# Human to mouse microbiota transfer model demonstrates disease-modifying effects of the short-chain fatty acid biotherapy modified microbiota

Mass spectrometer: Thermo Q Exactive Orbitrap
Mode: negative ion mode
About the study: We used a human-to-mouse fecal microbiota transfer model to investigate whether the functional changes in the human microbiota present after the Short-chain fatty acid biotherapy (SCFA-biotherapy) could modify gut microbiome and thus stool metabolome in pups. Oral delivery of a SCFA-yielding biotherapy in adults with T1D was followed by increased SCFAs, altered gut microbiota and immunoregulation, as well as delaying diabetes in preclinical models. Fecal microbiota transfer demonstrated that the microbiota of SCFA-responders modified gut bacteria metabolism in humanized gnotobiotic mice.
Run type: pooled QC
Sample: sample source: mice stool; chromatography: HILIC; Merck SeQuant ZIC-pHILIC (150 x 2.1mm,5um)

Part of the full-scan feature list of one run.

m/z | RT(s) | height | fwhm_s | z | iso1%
361.223 | 455 | 7.5e6 | 8 | - | -
393.082 | 455 | 6.8e6 | 9 | 1 | 24
172.110 | 455 | 6.1e6 | 7 | - | -
304.069 | 455 | 5.9e6 | 11 | 2 | 27
161.082 | 455 | 5.3e6 | 9 | - | -
213.077 | 455 | 4.3e6 | 11 | - | -
194.078 | 455 | 4.2e6 | 8 | - | -
375.177 | 455 | 3.6e6 | 9 | - | -
269.066 | 456 | 2.1e8 | 5 | 1 | 13
438.262 | 456 | 2.9e7 | 5 | 1 | 28
452.277 | 456 | 1.6e7 | 5 | 1 | 28
391.285 | 456 | 1.1e7 | 5 | 1 | 30
221.045 | 456 | 7.3e6 | 5 | - | -
172.061 | 456 | 6.6e6 | 11 | - | -
395.097 | 456 | 6.2e6 | 9 | - | -
176.039 | 456 | 5.0e6 | 10 | - | -
518.319 | 456 | 3.5e6 | 8 | - | -
421.259 | 456 | 3.3e6 | 6 | - | -
399.191 | 456 | 3.2e6 | 4 | - | -
407.280 | 457 | 1.5e8 | 5 | 1 | 28
125.035 | 457 | 7.9e7 | 5 | 1 | 6
514.283 | 457 | 4.3e7 | 5 | 1 | 30
239.056 | 457 | 4.1e7 | 5 | 1 | 13
329.103 | 457 | 3.8e7 | 5 | 1 | 23
282.138 | 457 | 3.5e7 | 5 | 2 | 31
121.041 | 457 | 3.3e7 | 4 | - | -
303.123 | 457 | 2.6e7 | 5 | - | -
567.299 | 457 | 2.4e7 | 5 | 1 | 28
241.083 | 457 | 2.3e7 | 5 | 1 | 11
415.187 | 457 | 2.0e7 | 4 | 1 | 27
343.213 | 457 | 1.7e7 | 5 | 1 | 18
251.056 | 457 | 1.5e7 | 6 | - | -
290.136 | 457 | 1.5e7 | 8 | 2 | 46
501.321 | 457 | 1.0e7 | 8 | 1 | 30
424.246 | 457 | 8.5e6 | 5 | - | -
310.092 | 457 | 7.3e6 | 5 | - | -
294.098 | 457 | 6.9e6 | 9 | - | -
268.082 | 457 | 6.8e6 | 5 | - | -
637.308 | 457 | 6.4e6 | 6 | 1 | 50
231.135 | 457 | 6.4e6 | 13 | - | -
113.035 | 457 | 6.4e6 | 4 | - | -
252.087 | 457 | 6.1e6 | 9 | - | -
301.120 | 457 | 6.0e6 | 6 | - | -
530.279 | 457 | 5.9e6 | 5 | 1 | 30
405.264 | 457 | 5.5e6 | 5 | - | -
238.108 | 457 | 5.5e6 | 5 | - | -
325.093 | 457 | 5.4e6 | 8 | - | -
229.155 | 457 | 5.2e6 | 5 | - | -
210.077 | 457 | 5.2e6 | 8 | - | -
347.135 | 457 | 5.0e6 | 7 | - | -
151.040 | 457 | 5.0e6 | 9 | - | -
317.139 | 457 | 4.9e6 | 5 | - | -
359.207 | 457 | 4.7e6 | 7 | - | -
166.051 | 457 | 4.6e6 | 9 | - | -
378.119 | 457 | 4.4e6 | 5 | - | -
231.051 | 457 | 4.3e6 | 11 | - | -
293.150 | 457 | 4.2e6 | 5 | - | -
466.292 | 457 | 4.0e6 | 5 | - | -
234.077 | 457 | 4.0e6 | 5 | - | -
210.126 | 457 | 3.8e6 | 7 | - | -
565.283 | 457 | 3.8e6 | 5 | - | -
458.275 | 457 | 3.5e6 | 5 | - | -
413.110 | 457 | 3.5e6 | 12 | - | -
308.113 | 457 | 3.4e6 | 6 | - | -
128.035 | 457 | 3.3e6 | 8 | - | -
355.102 | 457 | 3.3e6 | 7 | - | -
295.130 | 457 | 3.3e6 | 8 | - | -
547.276 | 457 | 3.2e6 | 5 | - | -
334.093 | 457 | 3.1e6 | 7 | - | -
283.146 | 458 | 1.7e8 | 5 | 2 | 33
305.124 | 458 | 6.6e7 | 6 | 2 | 31
101.061 | 458 | 3.3e7 | 7 | 1 | 6
264.087 | 458 | 3.0e7 | 7 | 1 | 14
295.609 | 458 | 3.0e7 | 7 | - | -
201.124 | 458 | 2.8e7 | 7 | 1 | 8
271.082 | 458 | 2.7e7 | 11 | 1 | 13
250.157 | 458 | 2.4e7 | 7 | 2 | 29
423.275 | 458 | 1.7e7 | 7 | 1 | 22
242.107 | 458 | 1.7e7 | 8 | 2 | 30
149.028 | 458 | 1.6e7 | 8 | - | -
249.149 | 458 | 1.4e7 | 5 | 2 | 24
158.082 | 458 | 1.2e7 | 5 | - | -
257.148 | 458 | 1.0e7 | 7 | 2 | 39
291.144 | 458 | 9.6e6 | 5 | 2 | 31
307.070 | 458 | 8.7e6 | 6 | 1 | 32
220.061 | 458 | 7.3e6 | 10 | - | -
196.094 | 458 | 7.1e6 | 6 | 2 | 20
323.076 | 458 | 7.0e6 | 9 | - | -
113.024 | 458 | 6.9e6 | 5 | - | -
441.146 | 458 | 6.7e6 | 5 | - | -
224.093 | 458 | 6.6e6 | 5 | - | -
345.228 | 458 | 6.5e6 | 7 | - | -
223.061 | 458 | 6.4e6 | 7 | - | -
235.118 | 458 | 6.3e6 | 4 | - | -
241.071 | 458 | 6.0e6 | 11 | - | -
311.104 | 458 | 6.0e6 | 8 | - | -
284.125 | 458 | 5.3e6 | 52 | - | -
237.040 | 458 | 5.2e6 | 11 | - | -
181.050 | 458 | 4.8e6 | 10 | - | -
270.097 | 458 | 4.7e6 | 8 | - | -
288.190 | 458 | 4.5e6 | 9 | - | -
381.228 | 458 | 4.5e6 | 8 | - | -
324.132 | 458 | 4.3e6 | 5 | - | -
324.108 | 458 | 4.3e6 | 6 | - | -
256.064 | 458 | 4.3e6 | 5 | - | -
217.072 | 458 | 4.2e6 | 9 | - | -
227.104 | 458 | 4.1e6 | 8 | - | -
238.072 | 458 | 4.1e6 | 9 | - | -
325.141 | 458 | 4.0e6 | 9 | - | -
225.077 | 458 | 4.0e6 | 8 | - | -
131.071 | 458 | 3.9e6 | 5 | - | -
254.103 | 458 | 3.8e6 | 8 | - | -
304.116 | 458 | 3.7e6 | 4 | - | -
393.193 | 458 | 3.6e6 | 6 | - | -
188.035 | 458 | 3.6e6 | 8 | - | -
236.056 | 458 | 3.6e6 | 9 | - | -
280.082 | 458 | 3.5e6 | 7 | - | -
285.058 | 458 | 3.4e6 | 5 | - | -
289.092 | 458 | 3.4e6 | 9 | - | -
295.082 | 458 | 3.3e6 | 9 | - | -
255.018 | 458 | 3.2e6 | 13 | - | -
213.040 | 458 | 3.2e6 | 11 | - | -
389.191 | 458 | 3.1e6 | 6 | - | -
121.029 | 458 | 2.7e7 | 8 | - | -
195.066 | 458 | 1.5e7 | 9 | - | -
287.077 | 458 | 1.2e7 | 9 | - | -
257.067 | 458 | 9.3e6 | 10 | - | -
517.317 | 458 | 7.9e6 | 9 | - | -
199.061 | 458 | 7.0e6 | 10 | - | -
273.061 | 458 | 6.7e6 | 10 | - | -
256.119 | 458 | 5.7e6 | 10 | - | -
253.071 | 458 | 5.7e6 | 9 | - | -
273.135 | 458 | 5.5e6 | 5 | 2 | 31
135.045 | 458 | 5.1e6 | 6 | - | -
198.077 | 458 | 4.7e6 | 8 | - | -
222.089 | 458 | 3.7e6 | 22 | - | -
138.056 | 458 | 3.6e6 | 16 | - | -
285.062 | 458 | 3.4e6 | 12 | - | -
278.067 | 458 | 3.2e6 | 7 | - | -
286.093 | 458 | 3.1e6 | 16 | - | -
87.045 | 459 | 7.1e7 | 11 | 1 | 5
267.051 | 459 | 1.3e7 | 10 | 1 | 11
215.057 | 459 | 1.0e7 | 12 | - | -
184.061 | 459 | 9.8e6 | 12 | - | -
189.040 | 459 | 8.2e6 | 10 | - | -
227.056 | 459 | 7.7e6 | 11 | - | -
187.061 | 459 | 6.5e6 | 11 | - | -
245.067 | 459 | 6.0e6 | 11 | - | -
595.242 | 459 | 4.8e6 | 10 | 1 | 59
201.040 | 459 | 4.0e6 | 7 | - | -
241.035 | 459 | 4.0e6 | 5 | - | -
343.103 | 459 | 3.8e6 | 10 | - | -
341.087 | 459 | 3.8e6 | 10 | - | -
225.040 | 459 | 3.6e6 | 8 | - | -
169.050 | 459 | 3.5e6 | 10 | - | -
269.092 | 459 | 3.4e6 | 9 | - | -
250.072 | 459 | 3.2e6 | 9 | - | -
179.002 | 459 | 3.2e6 | 12 | - | -
243.115 | 460 | 7.9e7 | 14 | 2 | 27
185.045 | 460 | 2.6e7 | 13 | 1 | 9
198.041 | 460 | 5.9e6 | 9 | - | -
244.117 | 461 | 5.1e6 | 14 | - | -
211.061 | 461 | 4.2e6 | 11 | - | -
233.067 | 461 | 3.3e6 | 15 | - | -
212.056 | 461 | 3.1e6 | 40 | - | -
313.108 | 462 | 6.1e6 | 11 | 1 | 18
197.045 | 462 | 6.0e6 | 17 | - | -
639.155 | 462 | 3.9e6 | 17 | - | -
196.061 | 463 | 2.1e7 | 13 | 1 | 10
487.236 | 463 | 2.0e7 | 15 | 1 | 29
203.056 | 463 | 9.5e6 | 24 | - | -
253.130 | 463 | 6.1e6 | 9 | 1 | 12
114.056 | 463 | 3.4e6 | 13 | - | -
220.073 | 463 | 3.3e6 | 12 | - | -
285.040 | 465 | 3.7e6 | 26 | - | -
193.050 | 466 | 1.1e7 | 13 | 1 | 10
156.066 | 467 | 5.2e6 | 69 | 1 | 12
287.056 | 467 | 1.2e7 | 24 | 1 | 18
205.071 | 468 | 4.4e6 | 18 | - | -
431.119 | 473 | 1.0e7 | 19 | - | -
165.055 | 474 | 2.1e8 | 13 | 1 | 10
121.066 | 474 | 1.1e7 | 12 | 1 | 7
119.050 | 474 | 5.8e6 | 13 | - | -
122.025 | 475 | 2.9e7 | 15 | 1 | 7
173.045 | 475 | 6.3e6 | 38 | 1 | 12
222.044 | 477 | 4.3e6 | 22 | - | -
157.062 | 478 | 1.9e7 | 11 | 1 | 6
331.118 | 479 | 4.7e6 | 21 | 1 | 22
181.017 | 479 | 3.4e6 | 16 | - | -
301.056 | 480 | 3.2e6 | 15 | - | -
146.061 | 482 | 1.2e7 | 14 | - | -
228.087 | 482 | 4.2e6 | 36 | 1 | 12
187.109 | 482 | 3.3e6 | 64 | - | -
190.051 | 483 | 1.9e8 | 15 | 1 | 12
226.072 | 483 | 6.1e6 | 28 | - | -
186.077 | 484 | 3.2e6 | 59 | 1 | 11
229.071 | 487 | 1.7e7 | 26 | - | -
184.109 | 487 | 3.2e6 | 14 | - | -
185.057 | 487 | 1.5e7 | 14 | 1 | 9
209.012 | 487 | 6.6e6 | 56 | - | -
298.069 | 489 | 4.2e6 | 100 | - | -
613.388 | 489 | 3.7e6 | 24 | 1 | 40
217.119 | 490 | 5.4e6 | 47 | - | -
224.056 | 491 | 9.4e6 | 23 | 1 | 11
225.088 | 491 | 8.6e6 | 52 | - | -
264.087 | 492 | 8.3e6 | 18 | 1 | 21
216.087 | 492 | 7.0e6 | 42 | - | -
161.045 | 499 | 8.0e7 | 18 | 1 | 7
165.055 | 502 | 3.5e7 | 15 | 1 | 8
204.066 | 502 | 1.2e7 | 15 | - | -
159.030 | 506 | 7.9e6 | 16 | - | -
184.061 | 508 | 7.0e6 | 26 | 1 | 9
259.082 | 508 | 4.7e6 | 34 | 1 | 11
124.040 | 509 | 3.5e6 | 104 | - | -
254.068 | 511 | 5.2e6 | 24 | 1 | 11
171.030 | 514 | 7.9e6 | 15 | 1 | 8
182.046 | 514 | 3.9e6 | 17 | 1 | 10
236.056 | 515 | 2.5e7 | 15 | 1 | 14
231.051 | 515 | 1.7e7 | 18 | 1 | 10
347.113 | 515 | 3.3e6 | 17 | - | -
373.176 | 516 | 4.5e6 | 18 | - | -
188.035 | 517 | 2.0e7 | 16 | 1 | 15
111.020 | 517 | 5.7e6 | 12 | 1 | 5
144.045 | 518 | 5.4e6 | 17 | - | -
199.061 | 519 | 1.3e7 | 24 | - | -
143.046 | 519 | 1.3e7 | 13 | - | -
234.044 | 521 | 1.2e7 | 15 | 1 | 9
164.986 | 522 | 1.4e7 | 14 | 1 | 5
218.103 | 522 | 7.6e6 | 44 | 1 | 11
179.038 | 522 | 3.4e6 | 22 | 1 | 13
177.023 | 527 | 4.5e6 | 20 | 1 | 7
161.045 | 531 | 6.5e7 | 21 | 1 | 7
153.019 | 531 | 1.5e7 | 14 | 1 | 8
163.061 | 531 | 1.2e7 | 24 | 1 | 7
220.101 | 531 | 7.6e6 | 15 | 1 | 11
168.066 | 531 | 4.9e6 | 16 | 1 | 9
87.008 | 531 | 3.5e6 | 24 | - | -
181.050 | 532 | 8.6e6 | 15 | 1 | 10
221.066 | 532 | 5.0e6 | 28 | 1 | 9
157.014 | 532 | 3.1e6 | 17 | - | -
113.024 | 533 | 3.1e6 | 20 | - | -
205.071 | 534 | 3.4e6 | 54 | - | -
183.066 | 535 | 3.5e6 | 16 | 1 | 13
225.007 | 539 | 4.2e7 | 25 | 1 | 7
177.040 | 543 | 7.4e7 | 15 | 1 | 7
228.033 | 545 | 9.8e6 | 19 | 1 | 15
206.997 | 546 | 1.5e7 | 15 | - | -
330.114 | 547 | 3.1e6 | 22 | 2 | 35
262.083 | 548 | 3.1e6 | 21 | - | -
269.066 | 553 | 5.3e6 | 25 | - | -
345.098 | 555 | 3.4e6 | 20 | 1 | 18
165.067 | 558 | 4.9e6 | 23 | 1 | 10
251.078 | 560 | 2.7e7 | 15 | 1 | 10
597.145 | 560 | 5.4e6 | 43 | - | -
166.018 | 562 | 1.2e7 | 16 | 1 | 4
431.119 | 562 | 4.1e6 | 22 | 1 | 21
243.124 | 563 | 4.6e6 | 19 | - | -
110.976 | 565 | 4.0e6 | 15 | - | -
307.082 | 567 | 6.0e6 | 16 | 1 | 17
181.050 | 569 | 2.7e7 | 15 | 1 | 10
188.093 | 572 | 3.6e6 | 34 | - | -
159.030 | 572 | 3.4e6 | 19 | 1 | 8
185.045 | 575 | 9.6e6 | 23 | 1 | 10
187.072 | 577 | 1.2e7 | 15 | 1 | 9
204.087 | 579 | 3.6e6 | 28 | - | -
254.067 | 581 | 1.3e7 | 22 | 1 | 12
172.061 | 585 | 8.2e6 | 41 | 1 | 9
154.051 | 585 | 5.0e6 | 18 | 1 | 10
215.056 | 585 | 7.4e6 | 26 | - | -
269.125 | 587 | 7.9e6 | 17 | 1 | 12
243.062 | 592 | 4.8e6 | 14 | 1 | 11
111.020 | 593 | 1.3e7 | 15 | 1 | 4
194.997 | 594 | 8.4e6 | 27 | 1 | 6
164.071 | 595 | 3.9e7 | 15 | 1 | 10
89.024 | 595 | 5.6e6 | 11 | - | -
361.113 | 595 | 4.7e6 | 24 | 1 | 15
253.119 | 600 | 1.7e7 | 16 | 1 | 13
89.024 | 601 | 6.0e6 | 15 | 1 | 5
206.997 | 604 | 1.1e8 | 17 | 1 | 7
332.077 | 610 | 4.1e6 | 18 | 1 | 20
135.031 | 611 | 1.2e7 | 14 | 1 | 5
226.083 | 614 | 8.7e6 | 15 | 1 | 9
259.082 | 619 | 3.5e6 | 31 | - | -
172.007 | 621 | 5.5e6 | 13 | - | -
329.103 | 622 | 6.1e6 | 28 | - | -
91.040 | 625 | 4.2e6 | 10 | - | -
225.007 | 627 | 7.2e7 | 34 | - | -
128.035 | 628 | 8.7e6 | 27 | 1 | 6
270.098 | 628 | 4.6e6 | 24 | - | -
133.050 | 628 | 3.6e6 | 26 | 1 | 8
161.045 | 630 | 6.0e6 | 45 | - | -
226.011 | 630 | 4.8e6 | 29 | - | -
130.087 | 631 | 3.8e7 | 15 | 1 | 7
211.028 | 631 | 3.3e7 | 31 | 1 | 7
364.150 | 632 | 3.3e6 | 14 | 1 | 19
405.151 | 633 | 1.5e7 | 28 | - | -
152.002 | 633 | 6.5e6 | 15 | - | -
137.104 | 634 | 5.4e6 | 15 | - | -
313.152 | 634 | 4.7e6 | 14 | - | -
202.072 | 634 | 2.7e8 | 32 | 1 | 9
252.099 | 634 | 3.2e6 | 17 | - | -
323.098 | 635 | 2.1e7 | 19 | 1 | 13
139.051 | 636 | 6.9e6 | 23 | 1 | 9
241.108 | 638 | 1.3e7 | 47 | 1 | 12
409.124 | 640 | 1.3e7 | 12 | 1 | 24
277.092 | 640 | 5.0e6 | 64 | - | -
331.118 | 644 | 3.6e6 | 18 | - | -
180.981 | 644 | 3.1e6 | 15 | - | -
301.165 | 645 | 9.4e6 | 12 | 1 | 16
139.040 | 646 | 5.1e6 | 18 | - | -
155.010 | 646 | 3.1e6 | 14 | - | -
160.040 | 647 | 3.2e6 | 15 | - | -
206.045 | 648 | 6.4e8 | 16 | 1 | 11
242.022 | 648 | 3.2e6 | 16 | - | -
413.098 | 649 | 9.7e6 | 12 | 1 | 28
370.113 | 649 | 3.9e6 | 14 | - | -
474.125 | 649 | 3.1e6 | 12 | - | -
163.061 | 650 | 3.6e7 | 29 | - | -
162.056 | 650 | 2.4e7 | 16 | - | -
245.048 | 650 | 5.7e6 | 16 | - | -
269.042 | 650 | 3.4e6 | 17 | 1 | 12
206.078 | 650 | 3.2e6 | 12 | - | -
227.023 | 651 | 1.2e8 | 23 | 1 | 12
191.002 | 651 | 1.2e7 | 15 | 1 | 7
206.066 | 651 | 5.9e6 | 14 | 1 | 12
206.014 | 651 | 4.2e6 | 14 | - | -
267.073 | 653 | 6.2e7 | 15 | 1 | 10
152.031 | 653 | 1.8e7 | 15 | 2 | 16
305.070 | 654 | 2.9e7 | 18 | 1 | 13
269.066 | 654 | 8.0e6 | 20 | - | -
266.089 | 654 | 1.6e7 | 15 | 1 | 6
135.031 | 655 | 1.0e7 | 16 | 1 | 7
183.030 | 657 | 3.9e6 | 38 | - | -
217.108 | 658 | 6.6e6 | 14 | - | -
226.035 | 659 | 1.5e7 | 22 | 1 | 5
231.051 | 659 | 4.4e6 | 22 | - | -
241.108 | 662 | 1.1e7 | 13 | - | -
286.093 | 662 | 6.2e6 | 32 | 1 | 13
214.072 | 663 | 3.3e6 | 25 | - | -
159.077 | 664 | 9.2e6 | 16 | 1 | 8
203.056 | 666 | 4.8e6 | 23 | 1 | 11
206.082 | 669 | 3.5e6 | 16 | - | -
119.035 | 670 | 4.6e6 | 23 | 1 | 6
177.040 | 671 | 8.4e6 | 19 | 1 | 8
229.071 | 671 | 7.5e6 | 22 | 1 | 12
149.072 | 671 | 3.9e6 | 16 | 1 | 9
287.125 | 672 | 6.7e6 | 20 | 1 | 15
222.063 | 674 | 1.3e7 | 17 | 1 | 7
247.118 | 674 | 7.4e6 | 16 | 1 | 13
187.097 | 675 | 6.6e6 | 14 | 1 | 11
158.046 | 677 | 2.7e7 | 23 | 1 | 7
148.044 | 682 | 7.0e6 | 15 | - | -
289.093 | 682 | 5.2e6 | 21 | - | -
155.046 | 685 | 3.9e6 | 15 | - | -
239.092 | 688 | 3.3e6 | 41 | - | -
221.066 | 689 | 5.3e6 | 27 | - | -
217.072 | 692 | 8.2e6 | 21 | 1 | 10
193.071 | 695 | 3.4e6 | 29 | 1 | 9
203.083 | 696 | 4.6e6 | 17 | - | -
259.130 | 696 | 3.2e6 | 20 | - | -
124.991 | 696 | 1.3e7 | 14 | 1 | 2
253.035 | 697 | 4.1e6 | 15 | - | -
215.056 | 701 | 4.7e6 | 18 | 1 | 11
205.072 | 701 | 4.5e6 | 31 | 1 | 9
182.046 | 704 | 9.3e6 | 18 | 1 | 9
211.028 | 706 | 3.9e6 | 14 | 1 | 8
307.085 | 707 | 3.5e6 | 16 | 1 | 12
151.026 | 708 | 6.1e6 | 15 | - | -
242.078 | 712 | 4.3e6 | 33 | 1 | 10
177.040 | 713 | 4.7e6 | 23 | - | -
182.054 | 718 | 3.3e6 | 16 | - | -
290.088 | 718 | 6.6e7 | 58 | 1 | 12
181.050 | 720 | 3.5e7 | 16 | - | -
137.061 | 720 | 2.7e7 | 15 | - | -
283.039 | 724 | 3.4e6 | 15 | - | -
179.056 | 728 | 2.7e7 | 31 | 1 | 7
301.104 | 729 | 1.2e7 | 22 | 1 | 14
255.135 | 730 | 4.6e6 | 16 | 1 | 15
149.045 | 732 | 7.3e7 | 19 | 1 | 6
197.012 | 733 | 2.1e7 | 15 | 1 | 5
323.098 | 733 | 5.9e6 | 41 | - | -
387.060 | 734 | 2.7e7 | 55 | 1 | 14
294.084 | 735 | 9.6e6 | 22 | - | -
209.066 | 738 | 8.3e6 | 24 | 1 | 9
105.019 | 740 | 1.7e7 | 16 | 1 | 4
215.056 | 740 | 3.1e6 | 20 | 1 | 13
116.072 | 743 | 1.5e7 | 15 | 1 | 6
254.067 | 746 | 1.7e7 | 28 | 1 | 12
263.056 | 746 | 4.5e6 | 16 | 1 | 17
165.040 | 747 | 6.8e6 | 15 | 1 | 6
200.056 | 747 | 3.3e6 | 21 | 1 | 10
200.067 | 753 | 3.2e6 | 17 | - | -
227.023 | 755 | 5.7e7 | 17 | 1 | 7
292.104 | 756 | 6.2e6 | 24 | 1 | 14
222.040 | 758 | 7.4e6 | 16 | 1 | 13
282.084 | 758 | 3.4e6 | 17 | - | -
303.119 | 758 | 3.2e6 | 42 | - | -
114.056 | 759 | 2.2e7 | 15 | 1 | 6
271.130 | 759 | 3.2e6 | 18 | 1 | 14
359.157 | 761 | 1.2e7 | 23 | - | -
